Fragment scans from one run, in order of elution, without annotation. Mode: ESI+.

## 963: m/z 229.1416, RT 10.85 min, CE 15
117.058	416
131.128	479
132.057	479
132.083	895
134.095	395
144.080	375
146.090	562
148.083	416
158.102	666
161.120	395
162.079	520
172.086	395
173.111	603
184.041	603
184.074	562
212.236	416
216.086	999
229.144	624

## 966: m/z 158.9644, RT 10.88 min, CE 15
122.075	825
142.087	608
145.059	912
145.076	999

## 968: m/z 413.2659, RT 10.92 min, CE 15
157.179	246
216.199	294
243.858	300
253.127	204
286.804	210
296.682	246
297.244	216
297.275	210
312.052	282
316.386	216
320.188	300
354.081	240
369.881	216
377.669	246
390.436	252
396.374	216
410.744	324
413.271	999

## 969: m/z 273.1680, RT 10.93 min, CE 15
131.074	113
150.058	119
159.068	316
160.111	219
170.093	119
170.941	119
171.216	157
173.954	119
177.148	307
180.086	163
199.031	324
200.916	138
202.157	144
245.094	169
246.124	213
261.151	144
268.022	132
273.169	999

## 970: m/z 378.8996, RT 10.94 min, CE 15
115.055	618
158.965	812
171.061	812
250.116	437
252.173	500
254.284	812
264.121	500
338.341	687
339.161	999

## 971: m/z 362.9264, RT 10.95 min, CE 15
107.053	500
109.077	563
142.088	630
149.057	999
182.943	391
306.210	326
324.210	456
342.319	369

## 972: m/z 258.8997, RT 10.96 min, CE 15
123.089	673
132.056	559
136.088	999
149.118	803
175.107	456
175.119	500
176.146	652
177.164	630
179.112	413
201.122	630
203.101	413
204.115	520
211.119	413
218.146	429
234.109	586
240.269	413
244.178	478
252.769	673

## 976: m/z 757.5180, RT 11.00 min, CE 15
147.064	258
184.073	168
184.888	185
221.081	289
281.050	465
283.828	142
326.961	172
341.018	220
355.072	146
503.101	480
504.103	271
561.418	177
585.890	336
658.750	155
684.326	211
684.881	146
713.443	224
757.518	999

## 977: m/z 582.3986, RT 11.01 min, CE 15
106.950	98
112.896	43
174.936	192
203.127	63
232.981	101
242.925	132
305.011	45
378.895	96
379.144	74
444.321	58
505.968	58
516.789	47
517.927	63
523.543	56
549.296	83
554.172	45
559.032	43
582.402	999

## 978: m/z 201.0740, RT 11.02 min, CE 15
120.065	999
120.081	639
139.063	440
144.081	300
145.075	360
146.095	300
149.107	460
154.070	579
159.799	380
166.065	320
172.083	619
173.108	380
178.095	500
184.029	400
185.098	440
195.069	400

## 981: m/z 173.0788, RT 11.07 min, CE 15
118.040	793
118.066	487
121.067	823
130.064	558
132.057	441
137.094	881
143.057	588
144.086	558
158.096	999

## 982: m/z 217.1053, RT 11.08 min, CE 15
108.060	280
117.055	280
131.075	360
135.094	375
144.066	380
159.092	639
175.123	679
176.139	460
176.841	340
189.116	519
201.097	300
205.108	999
217.105	360

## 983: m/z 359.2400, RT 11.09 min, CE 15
118.982	39
135.005	54
184.183	48
186.114	36
187.126	41
201.142	28
224.033	38
232.011	35
258.721	30
268.302	26
271.146	39
276.081	23
314.311	38
315.139	38
352.294	61
359.243	999

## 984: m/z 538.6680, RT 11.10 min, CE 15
148.066	951
152.029	476
164.963	547
200.859	674
200.865	899
201.004	999
234.277	642
239.181	523
252.877	523
253.109	690
271.164	619
292.936	452
318.888	452
390.881	595
471.158	904
479.278	452
497.290	500
499.350	476

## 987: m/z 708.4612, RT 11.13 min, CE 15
106.949	42
206.259	27
224.971	32
232.894	50
242.922	46
244.088	23
279.083	25
334.652	24
368.870	28
394.216	25
458.852	46
461.065	42
622.079	37
632.911	39
639.385	33
659.693	27
659.930	26
708.463	999

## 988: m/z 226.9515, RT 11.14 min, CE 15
130.062	294
132.066	347
134.093	372
142.089	999
149.081	294
162.086	586
166.081	450
185.107	470
188.076	627
201.075	450
202.121	548
212.049	431
212.105	274

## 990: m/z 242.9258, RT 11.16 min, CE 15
124.088	837
124.092	674
130.066	292
132.079	415
132.103	292
140.017	630
144.096	476
145.077	384
147.089	338
157.075	615
163.053	506
170.096	353
184.110	446
202.053	338
203.066	522
228.119	999
228.141	369
237.221	522

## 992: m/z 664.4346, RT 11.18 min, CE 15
122.925	38
158.982	34
170.010	32
178.117	37
195.924	43
243.282	51
247.100	30
278.771	36
321.364	50
361.204	30
460.241	30
498.802	32
509.109	33
577.630	38
612.591	30
624.937	35
633.719	39
664.438	999

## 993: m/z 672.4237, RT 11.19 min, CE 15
114.891	109
284.828	96
391.437	159
417.992	93
429.369	93
501.673	115
509.580	124
515.920	100
523.713	202
546.232	96
629.461	106
629.897	100
634.515	202
639.572	93
649.410	134
651.856	364
662.095	121
672.423	999

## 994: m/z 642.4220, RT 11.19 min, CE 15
212.980	22
218.836	16
383.887	23
384.851	15
393.136	63
395.227	19
471.663	16
494.879	26
495.689	36
512.965	26
571.412	22
576.344	24
591.181	21
598.024	16
601.970	20
615.299	16
632.414	19
642.422	999

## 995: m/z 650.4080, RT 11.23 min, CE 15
106.949	736
106.953	232
158.963	260
158.968	732
174.939	999
185.060	258
242.920	228
242.926	400
244.054	274
246.886	201
327.653	234
332.937	266
348.155	242
362.805	226
362.929	242
365.858	306
371.792	322
473.311	234

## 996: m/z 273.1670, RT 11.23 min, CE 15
105.069	132
107.061	125
107.087	207
109.077	291
144.079	123
161.116	381
162.043	118
167.074	146
171.106	139
174.098	117
197.097	146
198.133	173
211.115	132
230.119	236
232.145	125
247.240	173
256.089	125
273.168	999

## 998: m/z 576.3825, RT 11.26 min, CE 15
106.908	41
215.846	40
222.028	43
250.261	51
252.889	40
287.758	43
312.060	40
359.737	42
388.399	40
427.504	45
436.288	45
460.111	47
462.265	47
463.861	68
471.753	39
508.449	48
546.131	52
576.380	999

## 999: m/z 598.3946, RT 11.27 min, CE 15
106.953	229
114.066	76
122.925	119
225.023	79
242.919	67
268.962	71
316.708	96
346.876	74
357.156	99
381.719	74
398.245	119
420.515	85
494.289	130
536.690	141
541.838	91
574.499	136
589.996	161
598.397	999

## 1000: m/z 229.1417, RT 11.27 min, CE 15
109.006	234
109.076	345
118.068	344
123.081	271
131.060	296
133.078	185
143.077	333
143.088	296
144.065	247
146.085	221
157.089	210
160.083	259
169.077	345
186.055	185
188.097	321
213.115	419
229.140	999

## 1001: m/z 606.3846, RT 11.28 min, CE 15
115.110	287
116.893	287
166.952	348
174.932	475
250.971	337
267.002	999
268.854	337
357.387	300
384.961	287
400.979	425
495.286	450
538.252	262
555.706	362
564.432	275
576.382	500
576.402	425
606.380	545
606.393	319

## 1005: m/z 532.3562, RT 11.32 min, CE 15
122.926	35
123.940	37
145.819	33
150.978	33
182.939	43
226.949	37
284.840	62
304.888	72
329.113	32
342.292	37
381.108	35
391.157	35
405.973	39
417.183	58
425.018	94
444.476	60
463.418	35
532.358	999

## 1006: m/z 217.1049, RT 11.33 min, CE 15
131.075	223
131.086	321
134.096	161
135.089	195
135.097	526
135.137	178
136.026	184
149.098	285
159.078	446
159.117	196
160.087	187
175.112	241
175.986	170
176.117	500
186.111	178
189.116	152
214.093	241
217.106	999

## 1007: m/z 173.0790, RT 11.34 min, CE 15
100.112	859
105.046	687
115.055	297
129.074	437
132.054	406
132.081	999
142.079	312
143.073	297
144.080	527
156.082	843
158.061	343

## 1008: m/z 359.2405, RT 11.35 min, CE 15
119.085	53
165.090	31
168.895	59
177.006	36
188.107	37
197.057	25
218.963	37
222.116	22
245.128	124
255.161	32
281.114	29
300.151	31
338.914	23
349.278	32
350.721	29
350.886	31
359.240	999

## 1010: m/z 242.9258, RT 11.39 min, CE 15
100.982	612
128.932	721
135.028	666
141.935	721
149.037	537
167.053	684
171.061	629
172.074	740
176.194	684
200.118	999
202.206	537
203.993	629
213.177	537
214.055	629
227.103	555
229.252	833
233.252	796
237.145	592

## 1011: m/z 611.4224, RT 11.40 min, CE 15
175.040	32
190.915	39
254.021	31
281.050	107
283.266	32
342.018	36
355.072	90
356.070	29
369.257	47
386.858	35
445.192	48
464.821	35
471.986	32
501.863	33
554.551	40
573.427	62
607.700	34
611.422	999

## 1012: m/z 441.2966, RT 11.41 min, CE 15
164.950	533
171.107	704
173.079	143
193.858	247
217.105	295
244.204	228
260.032	133
275.155	181
299.684	133
307.925	200
373.113	419
403.251	152
403.933	219
424.196	133
435.882	181
441.298	999

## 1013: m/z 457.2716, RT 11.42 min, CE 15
110.894	320
116.047	300
183.786	579
184.890	579
185.891	999
186.887	400
192.940	280
199.078	699
249.142	280
287.145	280
305.998	579
310.845	440
347.218	400
380.712	679
423.298	519
446.449	579
447.549	739

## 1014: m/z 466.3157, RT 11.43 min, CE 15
112.897	543
128.952	805
153.053	694
186.912	388
191.084	720
198.182	666
198.968	472
238.163	555
259.112	444
296.898	388
315.183	999
330.203	388
416.250	500
428.286	638
429.243	666
447.207	861
458.143	472
462.837	694

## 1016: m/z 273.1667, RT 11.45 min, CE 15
110.080	370
113.079	338
119.074	483
119.158	282
123.065	250
143.905	298
171.848	314
175.987	290
176.097	411
180.081	411
217.134	290
220.056	491
243.261	354
250.764	298
253.853	290
261.080	370
267.716	258
273.166	999

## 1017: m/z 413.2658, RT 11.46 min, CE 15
109.100	221
128.073	263
157.829	389
166.938	315
168.898	263
230.130	305
252.238	379
286.308	221
301.137	263
302.153	200
311.294	284
316.965	494
346.361	326
352.426	231
356.936	200
377.992	231
392.096	242
413.266	999

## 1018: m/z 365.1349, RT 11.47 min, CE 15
108.082	705
140.063	394
184.962	552
185.045	999
196.093	394
204.101	631
214.927	868
219.139	447
231.099	526
241.001	815
294.727	473
295.234	447
307.132	394
331.987	710
365.134	447

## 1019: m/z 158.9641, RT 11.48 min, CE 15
106.068	771
115.057	999
118.112	400
136.022	428
143.076	568
147.077	508

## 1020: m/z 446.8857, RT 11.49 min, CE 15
106.952	999
107.115	298
122.958	402
133.863	532
142.950	489
158.965	524
158.970	445
160.900	319
163.075	404
176.878	383
184.889	744
200.865	298
242.129	680
301.163	340
310.835	361
311.132	425
313.194	446
423.060	404

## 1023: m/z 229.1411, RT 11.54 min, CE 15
133.087	999
142.063	452
149.083	523
157.064	619
159.053	473
159.071	404
173.075	619
174.101	428
175.119	404
212.094	571
212.147	333
229.145	428

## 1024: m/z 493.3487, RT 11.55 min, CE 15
184.888	474
202.124	674
224.031	674
234.196	999
242.925	874
272.864	399
289.284	350
298.110	375
298.939	399
327.250	849
349.266	399
425.136	599
427.346	624
455.306	799
479.289	375
493.345	899

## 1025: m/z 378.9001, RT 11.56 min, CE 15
128.063	666
142.941	274
184.888	999
185.892	431
216.120	627
221.098	509
278.179	372
293.180	372
306.129	392
340.158	333
351.195	490

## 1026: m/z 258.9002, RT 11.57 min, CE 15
109.075	678
117.070	999
119.058	719
122.058	390
125.072	884
132.105	288
142.051	308
143.063	452
145.077	432
149.093	637
158.107	387
160.116	555
162.090	350
174.122	352
174.128	518
182.099	781
206.165	473
220.116	966

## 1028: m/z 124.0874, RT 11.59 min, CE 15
101.926	850
106.074	334
112.087	383
113.846	382
113.891	786
115.040	361
115.088	404
118.982	319
120.050	531
124.089	999

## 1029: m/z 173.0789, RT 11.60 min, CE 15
105.068	496
108.963	574
113.042	500
117.060	705
118.062	676
124.118	470
130.051	617
132.020	558
133.076	470
144.083	823
147.096	823
157.080	500
157.089	529
159.106	676
161.091	881
170.004	999

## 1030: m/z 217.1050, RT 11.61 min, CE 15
111.079	272
125.072	836
133.075	543
146.071	272
148.086	708
148.097	436
150.037	450
159.104	436
163.089	472
173.105	345
175.037	636
175.086	999
176.107	309
212.106	272

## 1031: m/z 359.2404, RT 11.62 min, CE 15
103.053	65
140.070	28
146.096	25
186.916	33
214.050	43
224.032	22
230.989	39
241.131	28
244.143	30
263.960	46
288.024	24
293.212	50
316.338	30
322.174	22
353.426	24
359.240	999

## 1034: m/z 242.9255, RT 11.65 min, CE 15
108.058	688
112.108	442
132.988	557
138.947	819
142.082	426
145.100	442
159.038	802
160.083	439
164.993	999
165.024	473
174.044	540
187.123	475
190.067	688
232.052	819
235.149	606
235.885	524
241.124	805
241.130	489

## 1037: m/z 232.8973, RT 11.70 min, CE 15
118.067	585
121.046	439
122.071	853
122.084	366
130.066	804
131.071	463
142.066	581
158.094	439
159.068	390
170.083	999
174.081	779
181.082	487
186.087	437
186.169	463
191.123	463
196.098	779
205.103	658
219.064	463

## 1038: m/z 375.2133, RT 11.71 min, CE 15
126.972	689
195.970	619
274.129	655
275.181	687
277.120	896
286.150	999
336.017	689

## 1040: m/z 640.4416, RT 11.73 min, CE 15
194.916	111
239.852	66
240.263	66
283.267	79
310.313	73
357.396	88
372.997	102
449.152	97
477.189	114
545.358	79
546.814	73
568.848	80
573.785	104
617.930	76
618.359	102
625.521	97
640.436	768
640.448	999

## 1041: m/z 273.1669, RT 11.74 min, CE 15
106.067	190
106.071	191
118.064	231
149.093	222
163.036	177
163.911	247
164.105	169
165.065	177
175.135	204
180.078	462
181.091	186
187.086	177
214.136	311
217.127	204
226.919	213
227.090	249
229.224	488
273.165	999

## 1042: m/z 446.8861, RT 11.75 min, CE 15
105.955	433
108.950	403
109.102	419
136.048	338
149.019	338
158.964	306
174.940	644
182.066	338
184.893	741
184.959	500
185.107	500
255.057	322
256.199	354
274.171	999
291.887	628
298.285	774
326.075	322
403.257	806

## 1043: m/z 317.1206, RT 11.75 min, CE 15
122.104	412
130.965	229
147.106	290
154.163	242
184.117	244
184.889	244
191.947	519
192.980	229
220.168	275
221.000	260
232.155	535
244.105	596
265.965	428
276.113	275
277.080	305
287.008	259
317.117	819
317.124	999

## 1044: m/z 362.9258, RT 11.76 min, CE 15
105.071	902
161.067	548
176.170	483
184.889	709
259.121	516
296.169	483
296.198	999
311.313	483
320.207	709
347.654	612
348.103	838

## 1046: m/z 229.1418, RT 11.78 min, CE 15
103.980	373
114.053	453
117.056	369
131.055	346
148.086	524
156.080	519
162.061	346
163.890	426
174.075	386
180.125	346
181.137	999
188.118	413
189.110	373
201.127	440
214.110	333
217.156	333
221.231	413
224.260	586

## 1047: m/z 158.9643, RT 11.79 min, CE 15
106.065	999
117.068	375
120.118	285
121.074	446
132.081	446
142.977	285
143.075	357
144.082	339
147.078	660

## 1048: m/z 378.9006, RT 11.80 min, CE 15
116.056	999
137.903	392
145.955	215
146.099	341
161.024	190
176.994	266
185.894	809
202.855	240
245.078	202
250.194	354
263.127	291
267.084	278
268.124	405
295.035	202
319.117	417
332.259	468

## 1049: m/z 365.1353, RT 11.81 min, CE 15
116.962	294
144.039	764
163.167	294
164.112	407
170.941	490
211.000	529
230.036	666
243.099	372
258.967	353
319.183	313
344.982	372
365.137	999

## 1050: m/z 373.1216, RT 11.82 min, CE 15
126.971	318
233.139	999
250.966	545
255.193	543
255.230	363
283.255	500
293.064	681
316.191	522
328.167	659

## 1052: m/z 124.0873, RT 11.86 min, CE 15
101.088	676
101.975	612
102.914	617
107.032	676
107.076	965
109.066	558
110.005	999
112.076	558
112.902	764
113.870	676
114.008	470
115.874	441
119.865	411
120.856	876
121.901	705
124.091	940

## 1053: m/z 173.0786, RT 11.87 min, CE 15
103.055	413
108.055	253
114.983	127
117.058	999
121.089	160
122.084	203
135.089	278
137.968	346
139.031	118
143.060	244
145.089	118
158.077	135
158.095	321
159.095	263
159.100	184

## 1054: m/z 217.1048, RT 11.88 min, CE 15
109.090	701
117.059	383
134.065	574
135.089	638
136.089	489
136.115	340
142.076	382
143.073	404
146.096	404
147.086	319
147.094	319
154.063	417
160.110	553
171.103	872
177.074	319
178.139	999
183.113	404
214.144	361

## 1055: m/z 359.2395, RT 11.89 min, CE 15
130.039	26
175.990	39
227.113	39
240.273	99
265.735	34
282.983	43
304.137	38
313.195	75
321.863	43
341.013	51
359.241	999

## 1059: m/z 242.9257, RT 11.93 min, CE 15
121.071	450
132.103	411
137.083	607
145.189	392
147.092	960
148.088	568
149.105	450
158.038	509
161.093	372
172.865	999
173.111	372
184.106	588
185.073	431
199.122	431
200.122	411
203.131	783
214.158	329
228.122	783

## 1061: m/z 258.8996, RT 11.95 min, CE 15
135.092	247
138.085	222
147.053	247
147.104	587
157.080	237
161.081	225
172.109	312
177.847	999
178.115	250
179.130	524
190.155	287
212.139	262
222.240	237
233.113	212
235.261	337
240.177	300
242.153	224
252.292	275

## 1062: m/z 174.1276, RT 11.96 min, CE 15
110.079	315
119.063	263
120.084	273
130.067	736
131.065	438
132.082	315
140.034	421
143.071	491
144.079	421
145.077	368
145.088	508
147.094	491
159.106	999
160.085	350
160.110	280

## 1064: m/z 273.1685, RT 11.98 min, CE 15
110.150	336
111.043	598
132.835	378
149.122	378
155.032	399
159.092	387
172.115	430
194.884	325
229.826	630
231.103	336
235.016	356
237.165	367
238.031	324
254.910	378
262.872	336
269.240	451
273.165	999
273.171	701

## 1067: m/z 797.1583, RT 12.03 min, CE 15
146.926	660
168.947	642
285.204	660
304.837	696
313.926	589
313.940	606
326.890	624
389.090	482
442.809	482
515.359	571
524.981	999
525.094	624
562.661	589
581.792	571
728.515	660
768.088	535
769.686	446
795.482	464

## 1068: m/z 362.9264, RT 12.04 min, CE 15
106.951	999
109.986	999
150.926	468
191.092	593
229.985	500
250.908	624
260.196	999
264.179	624
292.174	812
303.219	500
316.113	624
326.140	937
330.963	624

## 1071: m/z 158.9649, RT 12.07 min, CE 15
103.055	578
105.072	368
109.871	410
110.890	473
116.061	500
120.044	657
129.066	552
142.069	763
143.071	736
145.080	999
146.081	421
147.084	473

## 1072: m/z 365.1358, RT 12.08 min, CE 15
178.924	333
200.069	301
239.161	349
253.985	254
258.068	682
268.232	317
281.173	317
282.171	682
295.192	396
313.102	301
322.852	300
365.135	999

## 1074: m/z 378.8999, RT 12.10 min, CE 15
135.084	999
140.991	500
148.907	832
194.096	533
199.060	766
212.238	732
244.085	999
244.908	766
262.171	732
324.991	500
339.162	666
346.250	666
351.216	632

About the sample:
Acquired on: Waters SYNAPT G2-S
